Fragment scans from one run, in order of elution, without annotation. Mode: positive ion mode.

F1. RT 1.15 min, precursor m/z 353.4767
165.0190;78 214.9675;100 216.9480;13 284.9798;69 285.1600;10 285.9317;11 287.0095;20 320.9940;22 334.0891;14 335.0429;10.

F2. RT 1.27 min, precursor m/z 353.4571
165.0683;54 214.9652;100 215.9559;8 216.9550;16 285.0186;69 286.0485;14 286.9352;10 310.9776;6 320.9958;19 334.1269;14.

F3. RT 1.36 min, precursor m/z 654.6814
196.0932;100 210.1129;91 214.0726;46 228.0687;19 427.2639;23 441.2479;22 527.2100;28 541.2661;22 542.2291;26 626.3442;27.

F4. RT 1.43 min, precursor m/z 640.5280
196.0706;100 214.0977;46 427.2512;23 428.2938;13 477.0815;9 527.2603;64 528.2523;18 593.6974;11 612.1551;24 621.7089;11.

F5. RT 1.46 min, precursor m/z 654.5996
196.1523;93 210.1015;100 214.0718;31 228.0469;20 441.2660;40 527.2700;31 541.1221;13 541.3333;21 607.6777;13 626.1603;18.

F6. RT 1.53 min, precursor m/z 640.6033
186.1503;19 196.1045;100 197.0712;14 214.0777;54 427.2344;45 527.2037;38 612.2992;26 613.2465;18 620.8705;12 622.0381;18.

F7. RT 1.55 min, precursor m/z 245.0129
104.9858;14 120.0831;100 132.9999;12 135.0614;13 167.1105;11 173.1222;18 186.1995;50 217.0967;97 225.1150;19 226.1065;16.

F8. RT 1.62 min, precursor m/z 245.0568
120.0981;100 166.1780;9 167.0847;12 185.1362;13 200.0494;9 201.0548;11 209.0655;8 217.0746;45 224.9753;12 226.0859;11.

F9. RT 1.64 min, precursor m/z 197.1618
128.0221;41 154.8968;49 161.0838;44 167.1387;67 168.9277;36 176.9904;24 177.9480;100 179.0058;27 179.9906;25 184.0219;43.

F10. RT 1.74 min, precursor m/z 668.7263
196.1152;22 210.1382;100 214.0920;19 228.1085;45 441.1705;36 541.2551;27 543.2836;16 555.3026;26 603.9751;15 660.0164;19.

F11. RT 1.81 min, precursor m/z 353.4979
165.0175;67 214.9701;100 216.9276;20 285.0262;72 286.9798;17 292.9821;9 321.0056;23 321.9489;7 334.0800;17 334.9628;8.

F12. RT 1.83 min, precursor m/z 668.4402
210.1049;100 214.0976;22 228.0797;38 428.2674;9 441.1756;14 490.1011;11 541.2614;31 555.2898;28 640.3136;18 649.8645;9.

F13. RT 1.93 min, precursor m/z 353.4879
165.0222;71 166.0217;7 214.9607;100 215.9418;8 216.9843;26 284.9866;85 287.0069;13 321.0243;21 334.1068;12 336.0836;8.

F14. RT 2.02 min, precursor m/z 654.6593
196.0681;100 210.1225;82 211.1261;18 214.1283;51 314.0933;18 427.1341;19 441.2722;42 527.2296;31 541.2988;22 542.3470;17.

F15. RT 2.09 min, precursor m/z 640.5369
196.1019;100 197.1355;8 214.0798;28 357.9983;7 427.0798;9 427.2827;11 428.2726;5 527.2323;32 528.2982;6 612.4087;12.

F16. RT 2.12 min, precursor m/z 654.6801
196.0647;96 210.0717;100 214.0559;64 228.0515;20 441.2644;29 458.1488;15 527.2606;31 541.2493;27 591.8953;15 626.2617;35.

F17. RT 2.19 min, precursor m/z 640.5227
196.0976;100 197.0830;21 214.0956;31 314.0993;14 426.8091;21 427.2854;26 527.2893;66 528.1724;21 592.7247;13 623.1506;15.

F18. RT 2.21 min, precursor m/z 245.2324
120.0985;79 175.2223;23 186.1449;72 187.0841;28 201.0878;21 209.1370;18 215.0368;66 217.0755;100 224.9750;24 226.2394;14.

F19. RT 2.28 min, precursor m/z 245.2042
120.0690;98 147.0948;13 171.0841;14 188.9792;19 193.0532;16 215.0505;95 217.0763;100 221.8825;43 225.1021;21 227.0584;18.

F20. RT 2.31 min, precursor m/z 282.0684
149.1266;9 163.0907;18 177.0175;10 180.0381;100 182.0065;9 245.2078;12 247.2189;71 263.2315;13 264.1606;10 265.1985;56.

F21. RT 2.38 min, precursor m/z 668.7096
196.1655;20 199.9595;15 210.1297;100 214.1658;28 228.1046;66 555.2713;18 591.6564;14 604.7314;15 622.7968;14 640.3240;24.

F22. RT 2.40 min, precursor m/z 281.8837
125.0489;15 135.1076;18 149.0814;13 180.0333;100 180.9938;12 245.2444;17 247.2148;80 262.1095;19 263.0885;22 265.1984;63.

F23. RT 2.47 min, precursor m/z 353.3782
165.0637;51 214.9576;100 215.9723;8 217.0061;11 284.9623;78 286.0112;7 286.9775;14 320.9828;23 334.1025;19 336.1969;7.

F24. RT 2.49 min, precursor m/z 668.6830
196.0334;22 210.1277;100 214.1042;43 228.1505;34 234.9913;17 441.2766;32 442.3830;20 455.1741;17 541.3231;37 650.0349;15.

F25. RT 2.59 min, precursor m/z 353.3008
164.9998;69 166.0455;13 214.9409;100 215.9271;23 285.0349;80 286.0397;14 321.0318;29 333.9600;10 334.2457;12 334.9836;11.

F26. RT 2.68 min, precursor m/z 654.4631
196.1117;38 210.1128;100 214.1437;65 428.2422;12 527.2181;16 541.2467;19 542.2957;18 626.0260;12 626.3784;14 634.9342;11.

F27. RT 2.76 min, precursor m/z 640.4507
196.0867;100 197.1525;12 214.0831;37 214.9944;11 414.2737;12 427.2114;25 527.2383;40 580.8423;12 612.2125;15 612.4052;11.

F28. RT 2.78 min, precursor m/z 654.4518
196.0936;100 210.0899;77 214.1327;39 228.0882;35 328.1384;22 424.7726;16 427.2668;32 441.2069;47 541.2093;36 634.8363;17.

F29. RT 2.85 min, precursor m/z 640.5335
196.1135;100 197.1066;8 214.0658;39 314.1729;14 427.2740;8 527.2042;49 593.8407;11 594.7319;8 595.4983;10 612.2674;22.

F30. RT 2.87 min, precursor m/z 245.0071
120.0412;100 141.0707;19 159.0843;25 186.1503;68 215.1562;30 217.0545;82 225.0975;21 225.9565;25 227.0036;31 227.9625;24.

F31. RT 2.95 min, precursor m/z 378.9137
141.9763;27 157.0526;27 159.0384;62 171.0841;100 197.0678;49 199.0461;32 239.2073;34 251.1312;42 252.1007;41 253.1454;45.

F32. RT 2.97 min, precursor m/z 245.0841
120.0524;73 186.1779;58 189.0662;28 214.9659;12 215.1711;13 217.1201;100 224.8779;17 225.2010;24 226.2088;14 228.1402;14.

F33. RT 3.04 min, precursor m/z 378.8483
157.0576;54 159.1715;57 160.0745;40 171.1059;85 197.1186;100 251.0849;50 253.1512;54 293.1512;40 360.1279;64 362.1356;54.

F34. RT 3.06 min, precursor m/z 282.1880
121.0632;10 135.1080;9 149.0934;11 154.1399;12 163.0866;10 180.0147;100 182.0107;11 247.1931;75 263.2078;27 265.2030;55.

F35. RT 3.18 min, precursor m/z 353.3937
165.0497;49 166.0727;8 214.9127;100 215.9513;8 216.9678;8 284.9717;89 285.9612;10 286.9696;7 321.0111;22 334.1221;18.

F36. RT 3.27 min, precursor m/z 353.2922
165.0111;51 214.9646;100 215.9814;9 252.9411;6 285.0040;73 285.9487;9 321.0187;19 334.0812;18 335.0699;11 336.1201;6.

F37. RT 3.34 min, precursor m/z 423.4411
218.9375;43 297.1272;42 312.0275;42 314.1780;43 351.1440;55 379.1736;67 394.1412;39 405.3174;63 406.1789;100 407.1463;60.

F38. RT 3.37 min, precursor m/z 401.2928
133.0732;100 145.0763;54 177.0745;48 189.0129;45 195.0278;59 207.0418;48 251.1838;54 295.0950;56 313.1206;81 357.1176;87.

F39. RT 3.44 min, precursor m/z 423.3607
309.9671;32 336.1304;40 376.1620;30 379.1559;75 395.3102;41 403.9366;49 404.1090;28 405.0900;100 406.1244;68 407.0370;71.

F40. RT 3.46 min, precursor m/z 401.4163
133.0485;100 145.0439;60 189.0845;32 195.0328;49 207.0816;37 251.0535;49 295.0312;37 313.1000;59 357.1286;71 383.1953;27.

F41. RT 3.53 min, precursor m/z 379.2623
159.0520;76 171.1341;56 195.0551;49 199.1074;100 248.0749;52 251.1145;70 252.0951;47 253.0982;87 293.2149;49 359.1168;51.

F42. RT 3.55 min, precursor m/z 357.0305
133.0723;100 145.0383;67 164.9990;28 177.1265;23 189.0364;27 207.0989;29 216.9806;39 251.0759;40 286.9976;37 339.2101;21.

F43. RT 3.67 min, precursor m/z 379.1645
157.1258;58 159.1453;100 171.0762;80 218.0673;39 251.0968;62 253.1673;53 293.1993;68 295.2839;43 360.0411;44 361.2025;68.

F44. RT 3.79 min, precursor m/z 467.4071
280.3045;13 296.0529;15 335.1613;38 360.9283;13 373.8845;16 379.0837;35 423.2052;100 448.1900;76 449.0645;38 449.3057;17.

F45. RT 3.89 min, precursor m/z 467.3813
170.9282;37 283.1157;15 348.0872;11 374.1467;17 379.0861;19 421.0218;11 423.1601;100 424.1157;20 433.0219;12 449.2131;27.

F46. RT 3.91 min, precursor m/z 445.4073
133.0736;95 145.0834;77 177.0613;68 189.0773;57 195.0719;61 239.1035;52 251.1186;69 295.1340;67 357.1537;100 401.1774;79.

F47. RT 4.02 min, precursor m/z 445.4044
133.0358;100 145.1035;48 177.0535;89 189.0665;42 239.0874;47 251.1156;53 295.1099;55 339.1374;41 357.1780;69 401.2066;88.

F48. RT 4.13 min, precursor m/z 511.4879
213.0124;24 300.9593;28 361.2092;35 379.2094;25 423.1219;31 426.0536;15 449.2095;29 450.0567;24 467.1655;100 468.1737;20.

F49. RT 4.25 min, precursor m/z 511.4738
213.1155;38 317.2271;21 366.9904;22 411.8692;29 449.2719;24 467.2183;100 468.2273;48 469.0857;40 476.1207;62 489.4610;23.

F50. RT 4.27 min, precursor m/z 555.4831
257.0045;15 379.0700;10 467.1977;19 493.0824;12 511.1885;56 533.2207;16 534.2250;30 535.2531;100 536.2410;53 537.2682;28.

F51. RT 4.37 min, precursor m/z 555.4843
349.0889;25 361.1497;19 379.3051;29 419.1159;21 493.0913;20 493.9883;22 510.8657;27 511.1981;100 511.5901;23 522.8367;21.

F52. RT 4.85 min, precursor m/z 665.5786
215.0226;50 221.0184;73 345.0897;43 471.2341;70 489.1661;37 533.2201;38 541.1154;37 577.1725;46 608.3666;55 621.2470;100.

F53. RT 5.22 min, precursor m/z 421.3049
221.1109;67 239.1296;44 258.0714;67 371.2324;50 377.1915;47 399.1444;61 402.0913;100 403.1380;66 404.0771;54 411.1879;45.

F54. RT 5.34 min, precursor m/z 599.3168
441.3343;38 536.0679;34 537.1388;60 555.3044;100 556.0574;39 558.3972;35 558.8975;34 579.8312;34 580.2040;77 581.1661;95.

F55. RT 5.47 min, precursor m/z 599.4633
278.1351;33 332.0291;34 467.2194;44 511.2462;44 537.1562;36 555.1644;100 556.1412;41 580.0721;49 581.0232;86 582.1337;60.

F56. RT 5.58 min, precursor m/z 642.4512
196.0692;18 214.0643;8 332.1560;18 479.1038;15 488.1138;15 556.2535;11 599.2366;26 606.1622;15 623.1455;100 624.1163;36.

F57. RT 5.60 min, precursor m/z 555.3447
491.1480;33 493.1202;30 496.0697;40 509.0545;28 511.2416;100 512.2738;37 535.9109;32 536.2245;34 537.1469;44 538.0117;28.

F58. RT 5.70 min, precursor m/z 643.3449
445.9287;26 537.2026;37 555.2349;39 599.2734;100 600.3115;27 623.3006;29 624.0662;87 625.1461;58 626.0448;30 633.1782;28.

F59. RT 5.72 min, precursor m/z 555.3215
381.0218;40 468.2128;33 495.1087;44 508.9626;28 511.1981;100 535.1378;41 536.1826;94 537.2528;36 538.1925;37 546.7368;28.

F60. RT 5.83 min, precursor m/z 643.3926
196.1177;29 528.3365;27 599.2338;100 608.0062;26 624.0140;71 624.2741;27 625.1907;70 626.0850;39 626.8981;23 627.2467;36.

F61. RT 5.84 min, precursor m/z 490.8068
289.0706;46 311.0399;45 312.0257;7 339.1846;6 437.2096;7 453.2237;6 455.1855;11 471.1128;100 472.0772;37 473.1732;18.

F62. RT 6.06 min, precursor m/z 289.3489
185.0762;3 195.0385;47 196.0211;3 213.0573;100 214.0427;11 218.9636;5.

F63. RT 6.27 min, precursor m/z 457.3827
283.1428;60 311.1415;29 341.1799;22 351.1716;24 369.1760;22 387.1518;21 421.2309;34 438.2492;21 439.2836;100 440.2524;27.

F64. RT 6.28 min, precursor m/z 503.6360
310.9981;6 341.0826;8 403.0457;9 439.1694;7 455.9886;21 471.0759;100 472.0793;21 473.0639;6 485.1910;11 486.0359;15.

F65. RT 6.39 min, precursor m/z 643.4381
196.0860;23 462.1101;30 473.2297;48 557.1711;32 581.1426;30 599.1866;65 600.3802;31 624.1245;100 624.2718;27 625.0632;32.

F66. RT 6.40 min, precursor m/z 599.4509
273.0986;100 311.0585;37 312.9738;25 471.1781;40 473.0802;25 513.2249;22 515.2054;23 555.2084;45 569.1348;21 581.2069;18.

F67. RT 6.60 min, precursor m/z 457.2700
185.0158;4 265.1028;4 295.0377;100 296.0717;11 421.3075;3 439.2339;15.

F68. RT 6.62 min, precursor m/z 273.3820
195.0004;29 203.0697;28 213.0244;48 214.0691;5 230.0484;3 255.0554;100.

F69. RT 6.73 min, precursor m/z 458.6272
184.9658;7 295.0468;17 296.1119;7 297.0986;100 298.0800;18 311.0424;41 312.0319;9 421.2770;7 439.2250;21 441.2326;11.

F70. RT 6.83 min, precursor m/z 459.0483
267.2138;11 295.0804;35 297.0810;47 311.0844;22 403.2081;13 421.2582;33 423.2162;13 439.2188;100 440.2182;24 441.2351;46.

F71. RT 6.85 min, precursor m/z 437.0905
257.0820;100 273.0811;15 275.1104;61 279.1022;22 281.0907;10 289.0814;15 309.1510;10 417.1874;22 418.2521;13 419.1300;80.

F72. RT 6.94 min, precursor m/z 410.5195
134.1233;10 162.0928;30 163.0246;4 190.0306;67 191.0594;9 283.1171;100 284.1209;17 289.0705;27.

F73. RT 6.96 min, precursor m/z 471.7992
309.1406;15 311.0548;27 383.1054;22 425.2013;17 435.1800;33 437.2219;39 452.1445;21 453.2175;100 454.2324;29 455.2229;41.

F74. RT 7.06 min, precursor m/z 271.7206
143.0829;26 144.0219;25 168.9279;66 178.8968;62 206.9865;18 215.0221;74 225.2089;31 229.1469;84 253.0556;74 254.3016;100.

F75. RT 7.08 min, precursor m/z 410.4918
134.0515;9 162.0954;32 190.0293;73 283.1262;100 284.1647;20 288.3171;7 289.0442;28 341.1795;8 391.1522;11 393.2133;9.

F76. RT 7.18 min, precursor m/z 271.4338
107.1289;27 138.0221;41 183.0844;37 204.8411;28 209.9284;29 211.0839;30 214.0321;100 226.9599;38 243.1156;29 251.1670;38.

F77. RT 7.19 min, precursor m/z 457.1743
281.1006;26 311.1488;20 367.1635;21 369.1635;25 419.2374;33 421.2134;47 437.2394;92 438.2023;37 439.2151;100 440.2729;25.

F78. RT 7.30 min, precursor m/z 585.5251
297.0822;32 298.0485;5 311.0158;11 423.1788;15 424.1637;8 471.0959;31 472.0487;6 473.1165;100 474.0979;29 475.1716;6.

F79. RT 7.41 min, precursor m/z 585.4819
185.0225;4 297.0768;100 298.0854;10 311.0787;27 312.0302;6 471.0887;44 472.0984;10 473.0763;39 474.1080;9.

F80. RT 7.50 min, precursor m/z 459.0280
311.1274;28 313.1392;43 335.1568;19 353.1584;36 371.1479;100 405.2718;23 423.2514;89 439.2582;37 441.2411;67 442.2534;20.

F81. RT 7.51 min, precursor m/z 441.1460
273.1156;66 283.1130;23 285.1270;19 311.1407;21 313.1723;42 353.1441;39 371.1635;35 405.2548;30 421.2502;67 423.2307;100.

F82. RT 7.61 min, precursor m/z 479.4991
409.1206;100 410.1293;26 421.1884;51 422.1970;11 423.2119;4.

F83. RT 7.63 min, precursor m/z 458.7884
329.1601;45 369.1460;99 370.1610;36 387.1337;70 388.1418;21 421.2421;15 423.2348;19 439.2613;100 440.2197;30 441.2262;15.

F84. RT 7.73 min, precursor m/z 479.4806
349.1098;13 409.1628;100 410.1746;23 421.2098;36 422.1778;15 443.1876;15 444.2048;9 460.1998;11 461.2255;20 463.2372;14.

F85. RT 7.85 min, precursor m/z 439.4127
263.0845;4 265.1735;4 273.0651;100 274.1202;17 293.1508;4 351.1265;4 403.1785;5 421.2267;25 422.2160;5 423.2451;10.

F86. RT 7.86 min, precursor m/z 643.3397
196.0812;42 354.1785;24 470.1155;25 511.2910;46 537.0465;28 557.1536;27 585.0351;25 599.2318;100 624.1992;47 625.1843;78.

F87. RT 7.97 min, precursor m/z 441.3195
263.1494;44 265.1016;38 293.1481;100 295.1168;31 305.1149;34 317.1576;36 335.1943;39 371.1780;40 405.2532;32 423.1802;33.

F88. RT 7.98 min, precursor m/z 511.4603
357.0927;23 369.1277;21 387.1489;26 397.1414;20 467.2487;41 475.2632;26 492.3206;20 493.3147;100 494.1822;28 495.2467;46.

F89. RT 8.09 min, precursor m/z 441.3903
259.0900;10 293.1599;19 353.2135;11 371.1507;11 405.2171;23 406.2497;13 421.2224;22 422.2357;14 423.2508;100 424.2623;19.

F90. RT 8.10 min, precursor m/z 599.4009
467.2219;48 473.1260;99 487.1162;48 537.2462;62 541.0559;58 555.2161;100 580.2491;62 581.2443;73 582.1780;45 583.2440;48.

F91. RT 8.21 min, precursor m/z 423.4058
277.1166;58 281.1356;36 295.0833;100 296.1717;37 351.1172;96 369.0614;77 403.1948;79 404.1548;26 405.2078;96 406.3246;46.

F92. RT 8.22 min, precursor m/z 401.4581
129.0516;10 183.0652;8 201.0511;100 202.0938;8 311.0819;21 329.0583;36 330.0649;4 383.1385;11.

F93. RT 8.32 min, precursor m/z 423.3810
251.0775;21 267.1750;23 278.2456;26 283.0762;23 295.0798;20 351.0803;32 369.1346;23 403.2645;39 404.2231;36 405.2178;100.

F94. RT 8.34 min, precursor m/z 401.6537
183.0489;6 201.0710;100 255.2306;8 311.1017;12 312.0637;6 329.0809;18 356.8656;6 382.2197;6 382.9656;5 383.2310;12.

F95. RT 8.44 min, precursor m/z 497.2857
369.1534;12 371.1831;93 372.2116;21 387.1832;23 463.3490;18 477.2720;49 478.3020;100 479.2564;53 480.2307;24 481.1906;16.

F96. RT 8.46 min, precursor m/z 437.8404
277.0927;13 325.1718;13 355.1650;25 369.1930;22 391.2231;31 393.2451;19 403.2322;36 419.2188;49 420.1908;14 421.2393;100.

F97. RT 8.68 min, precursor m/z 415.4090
119.0738;100 120.0313;10 127.0377;4 133.0304;12 259.0624;6 277.1313;10 279.0598;5 295.0500;18 397.1487;20 398.1899;5.

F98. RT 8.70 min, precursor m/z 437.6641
265.1163;21 281.1425;20 303.0626;96 305.2043;20 393.1468;22 401.1957;39 418.2164;34 419.2391;87 420.2650;23 421.2215;100.

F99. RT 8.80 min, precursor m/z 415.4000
119.0770;100 127.0182;8 133.0264;20 246.9942;9 258.9740;8 277.0518;7 295.0260;25 396.3204;5 397.1500;16 398.1730;7.

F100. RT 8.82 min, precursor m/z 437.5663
279.1545;29 281.1504;23 303.0900;44 367.1685;18 391.2073;28 401.1500;26 418.1397;33 419.1750;100 420.2110;32 421.2151;27.

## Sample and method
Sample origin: Fungi
Acquired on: amaZon X
Study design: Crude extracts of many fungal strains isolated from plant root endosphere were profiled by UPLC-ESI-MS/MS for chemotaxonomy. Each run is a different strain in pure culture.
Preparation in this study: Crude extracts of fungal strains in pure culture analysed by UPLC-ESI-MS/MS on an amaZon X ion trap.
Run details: method: UPLC-ESI-MS/MS, amaZon X; setting: root endosphere isolate; material: crude extract of pure fungal culture
Study: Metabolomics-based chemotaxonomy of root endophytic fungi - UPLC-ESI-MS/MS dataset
